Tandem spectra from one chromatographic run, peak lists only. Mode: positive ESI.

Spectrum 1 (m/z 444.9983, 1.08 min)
{(128.9982,9);(129.0110,7);(129.0420,8);(129.0916,12);(129.1340,8);(143.0363,10);(191.7708,9);(192.7906,8);(192.8153,7);(192.8447,8);(192.8683,8);(192.9248,7);(192.9471,8);(252.9716,100);(262.8015,8);(341.3252,29);(343.2520,9);(429.0867,25)}

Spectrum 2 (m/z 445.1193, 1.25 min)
{(129.0066,16);(129.0179,11);(129.0522,16);(129.1015,20);(143.0263,13);(192.8133,11);(192.8297,18);(192.8612,15);(192.8787,17);(192.8985,10);(192.9569,14);(192.9746,14);(193.0354,12);(262.7960,16);(341.0167,16);(341.3523,55);(343.2437,14);(429.0870,100)}

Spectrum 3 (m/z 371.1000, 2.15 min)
{(129.0490,10);(129.0699,8);(129.1277,8);(192.7976,9);(192.8426,7);(192.8934,11);(192.9485,7);(192.9865,8);(193.0664,8);(262.8052,9);(270.2690,8);(318.8379,7);(341.2982,7);(341.3446,28);(341.3907,7);(343.2554,11);(348.9254,8);(355.0688,100)}

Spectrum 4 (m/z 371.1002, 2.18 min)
{(129.0428,6);(129.0741,6);(129.0844,4);(129.1013,6);(129.1177,7);(143.0328,5);(192.7670,7);(192.8038,6);(192.8182,5);(192.8486,8);(192.8752,5);(192.9144,7);(192.9917,6);(262.8002,7);(341.3440,23);(343.2480,7);(348.9348,4);(355.0688,100)}

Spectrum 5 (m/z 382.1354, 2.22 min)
{(129.0722,9);(129.1001,9);(129.1192,10);(129.1300,9);(129.1531,11);(136.0614,100);(192.7832,11);(192.7998,10);(192.8268,10);(192.8399,12);(192.8757,13);(192.9370,15);(192.9902,12);(193.0152,12);(262.7865,11);(318.8324,9);(341.3358,35);(343.2346,14)}

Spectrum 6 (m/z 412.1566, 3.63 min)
{(120.1094,6);(128.9724,10);(129.0148,11);(129.0670,7);(168.1908,7);(192.7757,7);(192.8167,10);(192.8940,8);(236.0900,8);(236.1314,7);(262.7943,9);(270.2507,7);(282.0933,100);(318.6770,6);(341.3203,27);(343.2428,12);(348.9432,7);(394.1452,8)}

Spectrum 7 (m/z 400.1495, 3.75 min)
{(128.9582,7);(129.0000,15);(129.0441,6);(129.0536,10);(129.1005,9);(129.1439,8);(143.0258,12);(188.0703,42);(192.7672,9);(192.8109,7);(192.8711,7);(192.9506,7);(205.0965,100);(262.7994,7);(341.2720,6);(341.3339,33);(343.2440,8);(353.1857,5)}

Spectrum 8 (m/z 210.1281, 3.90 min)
{(53.9899,21);(53.9934,22);(53.9958,16);(54.0003,24);(54.0064,31);(54.0082,25);(54.0111,37);(54.0175,29);(54.0254,21);(54.0297,28);(54.0331,20);(54.0375,17);(54.0408,16);(54.0489,24);(54.0600,15);(191.0885,23);(192.0948,100);(193.1012,41)}

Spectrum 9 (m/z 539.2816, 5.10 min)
{(143.0247,9);(173.0592,11);(192.7778,8);(192.8041,8);(192.8314,5);(192.8630,8);(192.8762,9);(192.9532,8);(262.8119,7);(341.3451,33);(343.2614,8);(348.9256,6);(353.1810,16);(467.2163,19);(474.9285,7);(477.2810,13);(480.7186,26);(495.2914,100)}

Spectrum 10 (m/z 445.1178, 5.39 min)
{(120.1018,12);(129.0032,18);(129.0125,11);(129.0327,11);(129.0957,11);(129.1370,10);(192.8096,9);(192.8566,16);(192.9324,16);(262.8025,15);(270.2294,13);(318.8259,10);(341.3255,51);(343.2510,17);(348.9141,11);(352.9584,18);(409.3501,15);(429.0877,100)}

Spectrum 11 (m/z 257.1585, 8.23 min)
{(127.0207,5);(145.0312,11);(169.1039,5);(211.1144,27);(229.1249,100)}

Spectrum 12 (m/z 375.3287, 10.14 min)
{(129.0252,3);(129.0414,2);(129.1078,3);(129.1387,2);(143.0288,3);(147.1189,3);(192.8070,3);(192.8652,3);(192.8889,3);(192.9136,3);(192.9540,2);(211.2049,24);(262.8025,3);(313.2363,100);(343.2549,3)}

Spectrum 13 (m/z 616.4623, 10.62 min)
{(192.7706,8);(192.8078,5);(192.8489,6);(192.9279,4);(193.0057,4);(262.8069,7);(273.2443,5);(341.3114,4);(341.4217,22);(343.2574,7);(467.1476,4);(467.2119,12);(474.9276,5);(555.4031,5);(571.8478,5);(572.0331,8);(572.1539,7);(599.4355,100)}

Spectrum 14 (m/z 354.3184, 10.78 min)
{(120.1038,11);(128.9695,12);(128.9843,12);(128.9956,17);(192.7908,18);(192.8214,12);(192.8450,12);(192.8704,13);(262.8232,13);(270.2394,12);(274.1429,14);(313.2917,36);(331.3023,100);(341.2646,12);(341.3679,27);(341.4050,38);(343.2786,15);(348.8801,11)}

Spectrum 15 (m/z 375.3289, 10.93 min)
{(128.9151,7);(128.9233,6);(128.9557,5);(128.9636,8);(128.9729,7);(128.9836,5);(129.0296,5);(143.0415,12);(191.7782,9);(192.7731,8);(192.8955,6);(211.2048,21);(262.8180,9);(262.8448,6);(307.6946,8);(313.2365,100);(318.7159,5);(343.2720,7)}

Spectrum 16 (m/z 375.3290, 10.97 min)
{(128.9114,9);(128.9352,6);(128.9506,7);(128.9633,10);(128.9761,10);(128.9880,8);(128.9966,6);(129.0208,11);(129.0642,6);(143.0310,10);(143.0420,8);(168.2017,8);(192.8033,10);(211.2050,20);(262.8138,11);(313.2364,100);(343.2645,13);(352.9868,6)}

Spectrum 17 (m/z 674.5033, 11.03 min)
{(192.8315,3);(192.9318,4);(243.2312,4);(262.8071,5);(287.2571,8);(309.1900,4);(318.6619,4);(343.2565,6);(353.2103,5);(467.2107,9);(474.9308,5);(503.3043,10);(571.7931,4);(572.0609,7);(572.1543,5);(624.2651,4);(657.4766,100);(672.7828,9)}

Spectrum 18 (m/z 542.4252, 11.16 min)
{(143.0349,7);(191.7706,6);(192.7907,4);(192.8506,3);(192.9294,3);(231.9925,2);(243.2302,4);(262.8157,3);(262.8730,3);(287.2595,3);(341.4192,17);(343.2724,4);(353.2029,2);(371.2269,6);(467.2282,9);(474.9397,4);(481.3827,4);(525.3978,100)}

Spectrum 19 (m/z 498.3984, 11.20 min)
{(128.9146,5);(128.9192,5);(128.9361,6);(128.9634,6);(128.9793,5);(129.0377,5);(143.0530,5);(173.0842,5);(192.7821,7);(192.8581,6);(262.8144,6);(341.4173,24);(343.2677,6);(353.2309,6);(467.2256,15);(467.3798,5);(480.8174,9);(481.3719,100)}

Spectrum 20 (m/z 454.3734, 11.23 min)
{(128.9212,8);(128.9381,7);(128.9657,5);(128.9775,7);(128.9985,7);(129.0241,6);(129.0415,6);(129.0675,6);(192.8107,8);(262.8142,9);(270.2635,6);(318.3028,6);(341.3369,5);(343.2682,10);(348.9198,5);(363.7832,5);(409.3829,6);(437.3466,100)}

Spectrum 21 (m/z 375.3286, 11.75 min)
{(128.9214,10);(128.9316,14);(128.9437,7);(128.9852,7);(129.0004,7);(129.0194,14);(129.0368,7);(129.0755,8);(168.2007,9);(170.9795,7);(173.0551,8);(192.8226,10);(192.9009,8);(211.2045,25);(262.8134,14);(313.2366,100);(343.2661,13);(348.9344,7)}

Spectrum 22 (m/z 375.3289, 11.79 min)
{(128.8996,9);(128.9106,15);(128.9328,8);(128.9529,16);(128.9868,14);(129.0095,8);(129.0187,8);(143.0396,7);(191.7735,10);(192.8038,9);(192.9126,7);(211.2049,22);(262.8133,12);(270.2227,7);(270.2711,7);(313.2366,100);(343.2672,16);(352.9308,8)}

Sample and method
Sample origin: Homo sapiens
Mass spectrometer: LTQ Orbitrap
Treatment: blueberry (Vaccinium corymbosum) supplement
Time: 0 min
Method: positive ionization, DDA, LTQ Orbitrap
Material: urine
Title: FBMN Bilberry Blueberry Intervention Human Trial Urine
